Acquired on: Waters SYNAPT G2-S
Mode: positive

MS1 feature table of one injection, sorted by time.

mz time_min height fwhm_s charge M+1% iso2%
354.287 18.54 3.1e2 7 - - -
226.178 18.54 3.0e2 11 - - -
466.001 18.54 2.8e2 39 - - -
260.993 18.54 1.4e2 13 - - -
340.990 18.57 4.1e2 7 - - -
342.985 18.57 3.4e2 19 - - -
158.996 18.57 2.6e2 18 - - -
389.015 18.57 2.0e2 9 - - -
421.966 18.57 1.9e2 29 - - -
537.160 18.57 1.6e2 13 - - -
280.975 18.59 2.2e2 13 - - -
624.958 18.59 1.5e2 6 - - -
836.233 18.61 2.3e2 10 - - -
801.246 18.61 1.9e2 16 - - -
393.293 18.61 1.5e2 12 - - -
287.044 18.62 4.8e2 10 - - -
550.627 18.62 4.5e2 10 - - -
372.940 18.62 2.9e2 25 - - -
280.978 18.62 2.9e2 17 - - -
375.217 18.62 2.6e2 10 - - -
570.595 18.62 2.0e2 15 - - -
781.149 18.62 1.6e2 20 - - -
438.954 18.64 3.2e2 7 - - -
200.975 18.64 2.8e2 13 - - -
402.965 18.64 2.4e2 27 - - -
344.977 18.64 2.3e2 8 - - -
226.023 18.64 2.1e2 18 - - -
232.919 18.64 1.9e2 19 - - -
296.953 18.64 1.9e2 5 - - -
326.982 18.64 1.7e2 7 - - -
564.980 18.64 1.4e2 17 - - -
400.980 18.66 4.2e2 18 - - -
413.263 18.66 3.0e2 12 - - -
405.993 18.66 2.9e2 23 - - -
422.972 18.66 2.7e2 6 - - -
342.962 18.66 1.8e2 5 - - -
166.052 18.66 1.7e2 37 - - -
579.958 18.66 1.4e2 14 - - -
285.009 18.68 2.6e2 7 - - -
203.062 18.68 2.0e2 51 - - -
502.967 18.68 1.6e2 19 - - -
100.971 18.69 2.5e2 40 - - -
423.198 18.69 2.3e2 7 - - -
688.194 18.69 1.7e2 15 - - -
762.218 18.71 1.9e2 60 - - -
436.946 18.71 1.9e2 9 - - -
346.308 18.71 1.7e2 7 - - -
512.931 18.71 1.4e2 20 - - -
638.966 18.73 2.3e2 41 - - -
402.971 18.73 1.7e2 13 - - -
226.971 18.73 1.6e2 24 - - -
189.114 18.73 1.6e2 33 - - -
133.063 18.74 4.3e2 14 - - -
243.984 18.74 2.1e2 8 - - -
611.176 18.74 1.9e2 7 - - -
288.042 18.74 1.8e2 16 - - -
213.112 18.74 1.8e2 23 - - -
370.019 18.74 1.7e2 17 - - -
624.954 18.74 1.6e2 7 - - -
682.999 18.74 1.6e2 4 - - -
281.049 18.74 1.6e2 12 - - -
422.984 18.74 1.5e2 9 - - -
421.972 18.74 1.4e2 11 - - -
416.931 18.76 2.9e2 14 - - -
482.976 18.76 1.7e2 20 - - -
233.079 18.76 1.7e2 18 - - -
656.916 18.76 1.5e2 6 - - -
247.007 18.78 3.4e2 8 - - -
424.976 18.78 1.9e2 7 - - -
800.254 18.78 1.7e2 18 - - -
482.998 18.78 1.7e2 15 - - -
216.944 18.78 1.6e2 9 - - -
449.023 18.80 2.3e2 29 - - -
112.112 18.80 2.2e2 18 - - -
100.979 18.80 1.9e2 16 - - -
542.980 18.80 1.9e2 34 - - -
282.012 18.80 1.5e2 21 - - -
244.021 18.81 3.7e2 20 - - -
578.958 18.81 2.3e2 13 - - -
161.041 18.81 2.2e2 22 - - -
714.952 18.81 1.5e2 27 - - -
267.036 18.84 4.2e2 25 - - -
274.974 18.84 3.4e2 29 - - -
170.129 18.84 2.9e2 42 - - -
175.132 18.84 2.6e2 13 - - -
487.505 18.86 4.3e2 15 - - -
245.017 18.86 3.4e2 14 - - -
226.179 18.86 2.9e2 28 - - -
200.989 18.86 2.1e2 50 - - -
570.452 18.86 1.9e2 10 - - -
217.104 18.88 3.2e2 14 - - -
269.302 18.88 2.3e2 20 - - -
418.943 18.88 1.9e2 10 - - -
640.929 18.88 1.6e2 21 - - -
230.139 18.89 3.9e2 13 - - -
693.175 18.89 3.6e2 34 - - -
399.250 18.89 3.0e2 9 - - -
258.279 18.89 2.0e2 55 - - -
439.171 18.89 1.5e2 31 - - -
174.089 18.89 1.5e2 16 - - -
752.233 18.91 4.7e2 7 - - -
199.180 18.91 2.1e2 42 - - -
181.171 18.91 1.6e2 16 - - -
384.989 18.93 2.7e2 5 - - -
515.528 18.93 2.1e2 11 - - -
429.241 18.93 1.7e2 13 - - -
712.207 18.93 1.7e2 14 - - -
259.939 18.93 1.6e2 9 - - -
761.221 18.94 3.4e2 41 - - -
415.956 18.94 2.3e2 29 - - -
547.001 18.94 2.0e2 27 - - -
229.006 18.94 1.7e2 6 - - -
182.190 18.96 4.5e2 14 - - -
326.377 18.96 3.6e2 32 - - -
348.325 18.96 2.7e2 15 - - -
241.273 18.96 2.4e2 10 - - -
280.095 18.96 2.1e2 16 - - -
143.994 18.96 1.6e2 11 - - -
241.004 18.96 1.5e2 8 - - -
247.004 18.98 3.3e2 47 - - -
194.154 18.98 2.5e2 17 - - -
386.991 18.98 2.4e2 12 - - -
259.997 18.98 2.1e2 13 - - -
181.168 18.98 1.8e2 10 - - -
422.938 18.98 1.6e2 8 - - -
637.465 18.98 1.5e2 9 - - -
228.010 19.00 3.0e2 13 - - -
835.228 19.00 2.4e2 17 - - -
298.978 19.00 2.3e2 23 - - -
465.995 19.00 2.1e2 10 - - -
226.023 19.00 2.0e2 15 - - -
400.956 19.00 1.4e2 7 - - -
834.244 19.01 3.2e2 7 - - -
481.979 19.01 2.8e2 9 - - -
762.215 19.01 2.3e2 13 - - -
346.306 19.01 1.7e2 13 - - -
375.216 19.03 3.5e2 4 - - -
710.192 19.03 3.3e2 7 - - -
611.183 19.03 3.0e2 19 - - -
199.977 19.03 2.3e2 21 - - -
693.183 19.03 1.9e2 18 - - -
801.236 19.03 1.7e2 37 - - -
694.186 19.03 1.7e2 22 - - -
226.182 19.05 2.0e2 9 - - -
258.964 19.06 3.9e2 14 - - -
296.956 19.06 2.4e2 24 - - -
693.165 19.06 2.3e2 9 - - -
405.988 19.06 2.2e2 10 - - -
225.023 19.06 2.1e2 9 - - -
497.953 19.06 1.8e2 14 - - -
705.128 19.06 1.6e2 8 - - -
527.002 19.06 1.5e2 13 - - -
245.017 19.08 3.5e2 10 - - -
143.037 19.08 3.3e2 15 - - -
422.982 19.08 2.5e2 13 - - -
258.959 19.08 2.4e2 17 - - -
281.050 19.08 2.1e2 23 - - -
438.950 19.08 2.0e2 12 - - -
779.152 19.08 1.7e2 29 - - -
255.980 19.08 1.6e2 24 - - -
401.215 19.08 1.6e2 36 - - -
232.919 19.08 1.5e2 15 - - -
314.953 19.11 2.5e2 19 - - -
184.000 19.11 2.2e2 7 - - -
466.992 19.11 1.5e2 8 - - -
413.261 19.13 2.5e2 30 - - -
687.188 19.13 2.4e2 10 - - -
832.250 19.13 2.2e2 7 - - -
374.927 19.13 1.4e2 13 - - -
278.952 19.14 3.0e2 29 - - -
339.970 19.14 2.9e2 23 - - -
423.198 19.14 1.9e2 11 - - -
498.927 19.14 1.7e2 19 - - -
731.134 19.14 1.6e2 10 - - -
835.226 19.16 2.7e2 9 - - -
400.979 19.16 2.5e2 12 - - -
326.380 19.16 2.1e2 12 - - -
217.100 19.16 1.9e2 14 - - -
335.340 19.16 1.8e2 19 - - -
187.127 19.16 1.7e2 12 - - -
562.970 19.16 1.7e2 7 - - -
268.034 19.18 3.5e2 32 - - -
359.240 19.18 2.4e2 32 - - -
260.996 19.18 1.4e2 10 - - -
459.477 19.20 4.6e2 12 - - -
385.003 19.20 2.8e2 10 - - -
271.166 19.20 1.8e2 5 - - -
400.951 19.20 1.6e2 5 - - -
200.988 19.21 2.6e2 11 - - -
174.090 19.21 1.9e2 26 - - -
715.162 19.21 1.5e2 33 - - -
129.138 19.21 1.4e2 13 - - -
436.943 19.23 3.6e2 18 - - -
799.245 19.23 3.4e2 19 1 60 -
375.217 19.23 2.5e2 12 - - -
466.999 19.23 2.2e2 7 - - -
372.937 19.23 1.7e2 6 - - -
438.963 19.23 1.6e2 26 - - -
418.945 19.23 1.4e2 8 - - -
481.980 19.25 2.6e2 15 - - -
169.133 19.25 2.3e2 44 - - -
405.995 19.25 2.2e2 9 - - -
551.629 19.25 2.1e2 14 - - -
209.153 19.25 2.0e2 50 - - -
327.005 19.25 1.9e2 13 - - -
340.988 19.26 3.3e2 31 - - -
372.942 19.26 2.9e2 33 - - -
399.250 19.26 2.6e2 14 - - -
460.477 19.26 1.8e2 6 - - -
346.312 19.26 1.4e2 7 - - -
801.248 19.28 1.7e2 16 - - -
269.301 19.28 1.5e2 18 - - -
402.962 19.28 1.4e2 12 - - -
228.008 19.30 3.5e2 25 - - -
243.987 19.30 2.8e2 28 - - -
369.013 19.30 2.2e2 13 - - -
422.973 19.30 2.1e2 6 - - -
285.012 19.30 1.9e2 18 - - -
241.269 19.30 1.8e2 21 - - -
298.976 19.32 2.0e2 20 - - -
386.001 19.32 1.6e2 13 - - -
148.086 19.32 1.4e2 12 - - -
296.955 19.33 2.5e2 10 - - -
436.950 19.33 1.5e2 12 - - -
487.506 19.35 4.8e2 17 - - -
287.036 19.35 3.6e2 13 - - -
389.013 19.35 2.5e2 27 - - -
241.001 19.40 2.5e2 8 - - -
536.163 19.40 2.4e2 45 - - -
836.236 19.40 1.8e2 53 - - -
779.144 19.40 1.7e2 9 - - -
180.979 19.41 3.9e2 14 - - -
342.986 19.41 2.5e2 32 - - -
368.024 19.41 1.8e2 13 - - -
209.172 19.41 1.6e2 15 - - -
280.095 19.43 1.9e2 15 - - -
551.632 19.43 1.8e2 11 - - -
127.025 19.43 1.6e2 23 - - -
280.976 19.45 2.2e2 12 - - -
496.945 19.45 2.1e2 8 - - -
228.012 19.45 2.1e2 5 - - -
302.023 19.45 1.8e2 7 - - -
288.038 19.45 1.5e2 23 - - -
231.141 19.45 1.5e2 11 - - -
638.962 19.45 1.4e2 11 - - -
240.004 19.46 2.4e2 16 - - -
139.122 19.46 1.5e2 14 - - -
572.942 19.46 1.4e2 12 - - -
230.247 19.48 2.8e2 54 - - -
355.069 19.48 2.0e2 19 - - -
325.011 19.48 1.5e2 14 - - -
800.253 19.50 2.5e2 12 - - -
482.972 19.50 1.9e2 39 - - -
326.380 19.50 1.7e2 7 - - -
344.983 19.52 2.3e2 11 - - -
228.004 19.52 1.4e2 8 - - -
327.078 19.52 1.4e2 9 - - -
404.987 19.53 4.2e2 6 - - -
160.045 19.53 2.1e2 28 - - -
711.214 19.53 1.7e2 8 - - -
203.061 19.53 1.6e2 10 - - -
286.309 19.53 1.5e2 9 - - -
550.630 19.55 2.6e2 10 - - -
217.105 19.55 2.6e2 12 - - -
187.126 19.55 1.9e2 12 - - -
421.963 19.55 1.4e2 18 - - -
103.006 19.57 4.0e2 7 - - -
436.944 19.58 2.4e2 13 - - -
141.051 19.58 2.1e2 5 - - -
161.040 19.58 2.0e2 16 - - -
482.404 19.58 1.8e2 8 - - -
356.967 19.60 2.9e2 15 - - -
309.015 19.60 2.0e2 10 - - -
271.166 19.60 1.9e2 18 - - -
143.994 19.60 1.9e2 8 - - -
258.957 19.60 1.8e2 7 - - -
385.996 19.60 1.6e2 17 - - -
200.974 19.62 2.8e2 13 - - -
610.173 19.62 2.5e2 7 - - -
551.627 19.62 2.3e2 9 - - -
801.244 19.62 2.2e2 9 - - -
438.962 19.62 1.7e2 17 - - -
298.978 19.62 1.6e2 10 - - -
466.000 19.62 1.6e2 12 - - -
637.465 19.62 1.4e2 32 - - -
143.038 19.65 4.0e2 8 - - -
612.180 19.65 3.5e2 13 - - -
141.004 19.65 2.8e2 9 - - -
799.235 19.65 2.2e2 6 - - -
416.930 19.65 1.9e2 20 - - -
199.978 19.65 1.9e2 19 - - -
303.015 19.65 1.6e2 10 - - -
173.078 19.65 1.5e2 33 - - -
339.967 19.66 2.5e2 9 - - -
400.950 19.66 1.4e2 15 - - -
324.988 19.68 4.7e2 17 - - -
611.183 19.68 3.3e2 22 - - -
258.970 19.68 2.6e2 9 - - -
217.107 19.68 2.5e2 8 - - -
247.165 19.68 1.8e2 15 - - -
443.026 19.68 1.6e2 6 - - -
836.225 19.68 1.5e2 6 - - -
171.149 19.70 3.8e2 35 - - -
384.994 19.70 3.7e2 15 - - -
194.154 19.70 3.2e2 15 - - -
389.012 19.70 2.3e2 22 - - -
240.002 19.70 2.2e2 19 - - -
126.999 19.70 1.7e2 36 - - -
139.122 19.72 2.1e2 11 - - -
229.006 19.72 1.7e2 15 - - -
402.970 19.72 1.7e2 10 - - -
281.049 19.72 1.5e2 8 - - -
344.980 19.72 1.5e2 6 - - -
269.031 19.72 1.4e2 4 - - -
835.235 19.73 4.0e2 13 - - -
174.090 19.73 1.5e2 6 - - -
833.227 19.75 1.5e2 8 - - -
572.936 19.75 1.5e2 12 - - -
326.377 19.77 3.6e2 29 - - -
129.102 19.77 2.5e2 10 - - -
516.537 19.77 2.3e2 13 - - -
369.017 19.77 2.0e2 13 - - -
285.010 19.77 1.8e2 16 - - -
209.154 19.77 1.5e2 20 - - -
400.973 19.78 3.8e2 23 - - -
226.023 19.78 2.0e2 19 - - -
199.180 19.78 2.0e2 13 - - -
100.979 19.78 1.6e2 22 - - -
200.988 19.80 2.5e2 17 - - -
280.978 19.80 2.4e2 18 - - -
542.978 19.80 2.4e2 9 - - -
303.016 19.80 2.0e2 26 - - -
102.009 19.80 1.8e2 15 - - -
578.958 19.80 1.7e2 8 - - -
242.999 19.80 1.7e2 8 - - -
439.168 19.82 1.4e2 12 - - -
556.964 19.84 3.9e2 12 - - -
241.003 19.84 2.5e2 19 - - -
406.992 19.84 1.8e2 7 - - -
715.160 19.84 1.7e2 29 - - -
375.210 19.85 2.9e2 16 - - -
243.990 19.85 2.4e2 7 - - -
127.025 19.85 1.8e2 17 - - -
376.355 19.85 1.4e2 19 - - -
761.219 19.87 3.2e2 6 1 44 -
241.271 19.87 2.4e2 25 - - -
281.051 19.87 2.1e2 10 - - -
663.449 19.87 1.9e2 12 - - -
659.472 19.87 1.8e2 9 - - -
384.995 19.89 4.5e2 16 - - -
324.987 19.89 3.9e2 18 - - -
759.231 19.89 3.3e2 6 - - -
280.097 19.89 2.4e2 35 - - -
242.284 19.89 2.0e2 16 - - -
282.012 19.89 1.7e2 9 - - -
158.997 19.89 1.6e2 12 - - -
423.197 19.89 1.5e2 13 - - -
540.986 19.92 3.3e2 22 - - -
832.222 19.92 3.1e2 11 - - -
225.023 19.92 2.2e2 8 - - -
245.018 19.92 2.2e2 22 - - -
101.950 19.92 2.1e2 23 - - -
438.956 19.92 1.9e2 13 - - -
415.958 19.92 1.5e2 8 - - -
570.455 19.92 1.4e2 23 - - -
832.245 19.93 4.7e2 8 - - -
400.979 19.93 3.1e2 12 - - -
200.973 19.93 2.8e2 32 - - -
537.164 19.93 1.8e2 8 - - -
259.999 19.93 1.6e2 40 - - -
480.978 19.95 4.5e2 11 - - -
184.995 19.95 2.5e2 8 - - -
711.214 19.95 2.2e2 4 - - -
163.967 19.95 1.6e2 13 - - -
562.979 19.97 2.6e2 51 - - -
399.251 19.97 1.9e2 8 - - -
126.029 19.97 1.9e2 14 - - -
799.246 19.98 3.2e2 23 - - -
285.013 20.00 2.5e2 21 - - -
175.133 20.00 1.7e2 9 - - -
327.007 20.00 1.5e2 8 - - -
688.200 20.02 2.2e2 16 - - -
267.035 20.02 2.0e2 12 - - -
694.175 20.02 1.9e2 23 - - -
149.025 20.04 2.6e2 9 - - -
360.960 20.04 2.4e2 12 - - -
228.006 20.04 1.9e2 20 - - -
466.002 20.04 1.7e2 8 - - -
703.504 20.04 1.5e2 6 - - -
399.976 20.05 3.8e2 36 - - -
123.040 20.05 1.8e2 19 - - -
309.008 20.07 2.9e2 18 - - -
102.009 20.07 2.5e2 19 - - -
335.341 20.07 1.7e2 17 - - -
173.079 20.07 1.7e2 17 - - -
161.039 20.07 1.4e2 23 - - -
761.211 20.09 3.1e2 10 - - -
369.017 20.09 2.5e2 12 - - -
148.087 20.09 2.3e2 8 - - -
339.971 20.09 1.7e2 19 - - -
